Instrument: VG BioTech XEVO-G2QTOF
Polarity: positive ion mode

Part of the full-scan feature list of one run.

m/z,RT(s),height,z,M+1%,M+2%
131.534,593,7.3e1,-,-,-
111.519,624,4.9e2,-,-,-
200.999,624,4.0e2,-,-,-
146.064,624,1.9e2,-,-,-
1157.530,624,1.0e2,-,-,-
1165.476,655,8.9e2,-,-,-
556.373,655,2.9e2,-,-,-
290.618,655,2.6e2,-,-,-
482.139,655,2.3e2,-,-,-
217.998,655,1.8e2,-,-,-
207.021,655,1.6e2,-,-,-
123.116,655,9.5e1,-,-,-
169.977,687,8.3e2,-,-,-
188.960,687,3.6e2,-,-,-
165.988,687,3.5e2,-,-,-
130.009,687,3.4e2,-,-,-
588.259,687,2.0e2,-,-,-
167.014,687,1.4e2,-,-,-
146.980,687,1.2e2,-,-,-
172.957,687,1.1e2,-,-,-
163.990,718,1.3e3,-,-,-
178.991,718,1.0e3,-,-,-
223.990,718,9.1e2,-,-,-
149.930,718,4.0e2,-,-,-
470.153,718,3.8e2,-,-,-
199.989,718,3.8e2,-,-,-
190.957,718,2.4e2,-,-,-
669.374,718,2.0e2,-,-,-
204.966,718,1.6e2,-,-,-
218.146,749,7.1e1,-,-,-
